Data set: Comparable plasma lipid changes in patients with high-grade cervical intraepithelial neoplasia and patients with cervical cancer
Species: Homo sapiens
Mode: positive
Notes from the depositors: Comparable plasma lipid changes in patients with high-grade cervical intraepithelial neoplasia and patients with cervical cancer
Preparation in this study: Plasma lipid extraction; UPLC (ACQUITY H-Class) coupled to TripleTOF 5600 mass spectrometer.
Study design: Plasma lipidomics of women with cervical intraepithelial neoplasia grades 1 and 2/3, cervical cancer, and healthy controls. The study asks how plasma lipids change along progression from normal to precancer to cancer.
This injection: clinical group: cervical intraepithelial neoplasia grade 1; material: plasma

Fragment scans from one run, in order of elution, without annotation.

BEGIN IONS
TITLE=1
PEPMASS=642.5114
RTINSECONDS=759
59.0599 35
555.4875 35
556.8370 35
575.8134 35
580.9953 35
583.1769 35
589.3861 35
598.8013 35
642.5084 930
642.5191 999
END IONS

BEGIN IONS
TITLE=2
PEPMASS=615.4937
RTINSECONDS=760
121.0300 38
598.4862 76
606.9462 76
615.4902 965
615.5007 999
END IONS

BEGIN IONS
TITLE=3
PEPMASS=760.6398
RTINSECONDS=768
760.2028 77
760.4287 77
760.4521 119
760.4599 234
760.5729 273
760.5923 511
760.6041 515
760.6313 807
760.6391 999
760.6508 811
760.6625 403
760.6742 238
END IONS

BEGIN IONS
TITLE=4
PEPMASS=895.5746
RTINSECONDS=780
526.3325 53
851.6227 165
895.5676 829
895.5803 999
END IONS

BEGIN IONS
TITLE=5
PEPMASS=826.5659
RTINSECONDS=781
766.5022 85
826.5562 999
826.5724 780
END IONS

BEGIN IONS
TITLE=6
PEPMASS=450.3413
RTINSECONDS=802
59.0610 347
59.0741 56
60.0697 87
450.3387 999
450.3477 759
END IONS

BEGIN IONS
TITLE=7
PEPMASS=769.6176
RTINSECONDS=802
628.5983 185
769.6108 999
769.6226 529
END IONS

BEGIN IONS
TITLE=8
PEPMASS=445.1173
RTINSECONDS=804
59.0596 804
59.0640 804
341.0052 392
341.0130 999
362.9505 392
428.3682 392
429.0879 392
445.1122 999
445.1211 804
END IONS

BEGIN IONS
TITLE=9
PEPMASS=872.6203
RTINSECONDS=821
184.0682 39
814.6092 78
872.6150 999
872.6276 599
END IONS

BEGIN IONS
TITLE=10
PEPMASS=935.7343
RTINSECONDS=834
877.6353 134
877.6479 369
877.6605 405
877.6688 503
877.6855 473
877.7023 503
877.7106 304
935.7255 653
935.7341 682
935.7427 999
END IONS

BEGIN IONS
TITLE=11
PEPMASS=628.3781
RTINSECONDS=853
628.3053 97
628.3514 999
628.3620 645
628.3762 795
628.3868 849
628.3939 500
628.4505 97
628.4930 296
628.5072 150
628.5249 150
628.5355 199
628.5887 296
628.6064 199
628.6312 150
END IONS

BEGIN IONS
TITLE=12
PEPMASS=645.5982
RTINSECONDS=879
645.3801 135
645.4447 135
645.4698 400
645.4842 400
645.4913 308
645.4985 356
645.5668 999
645.5775 652
645.5847 773
645.5919 964
645.6062 825
645.6206 552
645.6457 265
END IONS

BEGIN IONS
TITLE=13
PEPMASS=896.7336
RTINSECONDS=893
896.5625 58
896.6091 119
896.6302 90
896.6472 119
896.6641 240
896.6725 269
896.6937 426
896.7064 999
896.7191 655
896.7318 779
896.7402 880
896.7529 692
896.7614 446
896.7825 156
896.7994 90
897.0745 58
897.1591 58
END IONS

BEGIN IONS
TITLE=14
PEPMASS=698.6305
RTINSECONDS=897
633.6178 129
698.6277 999
END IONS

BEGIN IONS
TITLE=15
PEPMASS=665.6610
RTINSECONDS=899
647.6285 344
647.6429 831
647.6609 999
647.6716 348
647.6860 172
665.6583 827
END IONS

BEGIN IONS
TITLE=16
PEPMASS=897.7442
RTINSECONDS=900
897.4935 53
897.5570 108
897.6417 108
897.6671 187
897.6798 458
897.6882 245
897.7009 505
897.7094 389
897.7263 791
897.7348 768
897.7433 715
897.7518 999
897.7645 599
897.7729 665
897.7983 279
897.9338 53
END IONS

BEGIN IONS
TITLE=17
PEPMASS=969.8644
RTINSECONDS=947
969.6385 112
969.6868 148
969.7045 185
969.7308 257
969.7485 333
969.7704 221
969.7792 221
969.7969 185
969.8057 224
969.8409 811
969.8497 898
969.8629 999
969.8716 984
969.8804 572
969.8937 395
969.9025 188
969.9200 210
END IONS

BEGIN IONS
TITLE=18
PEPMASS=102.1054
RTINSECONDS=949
58.0683 207
60.0477 999
60.0838 639
74.1002 379
74.1039 177
END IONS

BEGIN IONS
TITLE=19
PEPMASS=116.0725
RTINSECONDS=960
72.0842 44
74.0977 999
END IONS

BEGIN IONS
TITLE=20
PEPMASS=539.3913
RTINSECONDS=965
539.1468 999
539.1599 960
539.1698 909
539.1895 563
539.3240 346
539.3306 525
539.3371 653
539.3502 525
539.3568 525
539.3666 743
539.3732 615
539.3831 909
539.3896 960
539.4060 743
539.4126 653
END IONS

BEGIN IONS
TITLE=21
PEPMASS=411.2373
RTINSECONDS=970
329.2288 246
329.2365 835
353.1650 246
411.2339 999
END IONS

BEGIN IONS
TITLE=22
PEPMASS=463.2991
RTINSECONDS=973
179.0292 120
430.0848 120
430.0936 159
446.1126 275
446.1186 318
446.1276 356
463.2939 523
463.3000 999
END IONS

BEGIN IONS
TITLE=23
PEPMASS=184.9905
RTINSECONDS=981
84.0770 328
84.0809 508
126.0885 328
142.9710 328
167.9704 508
184.9894 999
END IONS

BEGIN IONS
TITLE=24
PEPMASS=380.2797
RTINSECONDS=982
102.1089 131
102.1260 787
102.1289 999
102.1346 216
363.3207 131
380.2786 648
380.2841 432
END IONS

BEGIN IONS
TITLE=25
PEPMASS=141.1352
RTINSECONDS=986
58.0684 51
71.0706 51
81.0448 51
82.0182 51
82.0284 160
82.0642 51
84.0795 103
84.0912 51
95.0813 51
95.1143 51
96.0910 51
99.0539 103
99.9107 51
99.9813 103
141.1371 999
END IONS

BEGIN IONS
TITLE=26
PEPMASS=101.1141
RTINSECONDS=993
55.0552 54
55.0615 109
58.0717 54
59.0534 223
59.0621 277
59.0697 54
60.0423 54
83.0903 109
101.1107 999
END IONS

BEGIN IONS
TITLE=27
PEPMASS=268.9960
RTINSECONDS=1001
104.9885 187
104.9928 290
104.9957 187
105.0290 187
186.9875 336
186.9933 999
186.9971 430
187.0029 336
251.9701 290
268.9950 952
268.9997 812
END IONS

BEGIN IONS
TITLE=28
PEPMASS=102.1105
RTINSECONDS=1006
58.0693 190
60.0487 739
60.0837 999
74.0989 410
END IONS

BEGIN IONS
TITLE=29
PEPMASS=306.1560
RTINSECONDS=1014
57.0745 38
59.0630 38
219.0708 38
220.9485 38
223.0790 38
236.0961 38
306.1588 999
END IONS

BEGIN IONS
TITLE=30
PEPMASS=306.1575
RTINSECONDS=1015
229.1402 31
289.2158 31
289.2350 46
289.2759 31
306.1564 999
306.1613 681
END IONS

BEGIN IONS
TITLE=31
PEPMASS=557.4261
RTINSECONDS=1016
414.2783 98
557.4238 450
557.4305 999
END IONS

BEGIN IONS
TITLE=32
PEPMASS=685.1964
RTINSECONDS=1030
627.4069 93
685.1866 476
685.1940 430
685.2051 999
END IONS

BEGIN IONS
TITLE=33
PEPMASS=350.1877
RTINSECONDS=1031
349.9510 112
349.9933 191
350.1519 157
350.1678 303
350.1784 999
350.1863 999
350.1942 685
350.2101 348
350.2207 157
350.2260 191
350.2313 191
350.2471 225
350.3026 157
350.3291 157
350.3397 270
350.3503 225
END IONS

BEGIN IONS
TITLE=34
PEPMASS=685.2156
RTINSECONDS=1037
684.9708 109
685.0706 109
685.1852 594
685.1926 847
685.2075 999
685.2186 739
685.2333 224
685.2999 109
685.3813 109
685.3961 145
685.4294 188
685.5219 109
685.5403 145
685.5551 297
685.5662 261
685.5811 224
685.5884 188
END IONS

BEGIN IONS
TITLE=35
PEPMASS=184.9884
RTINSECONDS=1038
84.0795 328
84.0821 508
126.0916 328
126.9721 328
142.9354 328
142.9624 508
143.1162 328
166.9701 672
184.9912 999
END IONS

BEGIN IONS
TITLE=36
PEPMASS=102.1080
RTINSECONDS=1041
58.0695 179
60.0488 790
60.0828 999
74.0954 332
74.0991 452
END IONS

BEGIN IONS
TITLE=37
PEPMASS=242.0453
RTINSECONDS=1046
140.9928 337
141.0029 337
164.9952 282
164.9988 282
181.0253 163
181.9771 337
182.0228 999
183.9934 337
242.0448 771
242.0492 662
END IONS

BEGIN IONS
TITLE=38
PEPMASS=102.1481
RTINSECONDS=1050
58.0704 184
60.0487 877
60.0837 999
74.0953 283
74.0977 392
74.1050 126
END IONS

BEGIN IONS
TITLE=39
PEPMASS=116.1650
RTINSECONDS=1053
72.0830 52
74.0990 999
END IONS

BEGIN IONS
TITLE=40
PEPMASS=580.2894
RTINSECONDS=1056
301.1361 999
301.1411 544
301.1459 544
302.1299 232
302.1349 500
302.1447 633
302.1496 589
580.2832 820
580.2934 910
END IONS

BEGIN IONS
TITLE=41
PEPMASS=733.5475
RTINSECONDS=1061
733.1945 98
733.2864 98
733.3514 98
733.4471 147
733.5159 450
733.5351 646
733.5466 999
733.5580 450
733.5657 696
733.5848 196
733.6996 98
733.8680 98
733.9216 147
733.9943 147
END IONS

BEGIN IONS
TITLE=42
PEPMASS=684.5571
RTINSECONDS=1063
684.1725 196
684.1799 401
684.1947 255
684.2021 304
684.2132 401
684.3610 147
684.4276 304
684.4534 196
684.5347 304
684.5458 598
684.5532 999
684.5643 598
684.5754 598
684.5828 401
684.7529 98
684.9415 196
684.9858 196
END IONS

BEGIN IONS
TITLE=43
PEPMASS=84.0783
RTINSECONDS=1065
84.0562 88
84.0769 351
84.0808 999
84.0873 435
END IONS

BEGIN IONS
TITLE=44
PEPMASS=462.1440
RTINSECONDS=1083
341.0016 103
429.0841 366
429.0899 422
445.0994 160
445.1083 999
445.1173 788
445.1232 737
462.1398 839
462.1490 788
END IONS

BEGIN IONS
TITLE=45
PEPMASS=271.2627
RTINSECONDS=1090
57.0768 39
57.0811 39
271.2616 999
END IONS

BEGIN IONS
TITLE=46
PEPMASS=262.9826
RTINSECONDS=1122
104.9900 227
202.9662 227
218.8867 318
262.9852 999
END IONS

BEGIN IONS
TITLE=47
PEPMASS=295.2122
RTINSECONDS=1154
149.1295 384
161.1306 384
165.1658 384
245.2182 576
245.2337 576
263.2307 999
263.2376 768
278.1932 384
END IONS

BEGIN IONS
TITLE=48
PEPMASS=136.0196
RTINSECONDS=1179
55.0455 41
74.0661 81
76.9610 41
89.0585 41
91.0577 41
93.0558 41
107.9845 41
108.0814 41
117.0544 41
118.0716 41
119.0886 41
136.0193 999
END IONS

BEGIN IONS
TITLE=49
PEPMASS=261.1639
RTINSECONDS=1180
57.0788 500
83.0849 500
172.9413 999
176.0901 500
191.1721 500
200.0360 500
200.9463 500
200.9703 999
201.0064 500
201.0565 500
201.9751 999
202.0735 500
END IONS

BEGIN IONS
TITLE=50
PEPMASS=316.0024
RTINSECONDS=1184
256.9577 507
256.9622 577
256.9668 859
299.2881 999
299.2954 648
299.3027 859
316.0043 507
END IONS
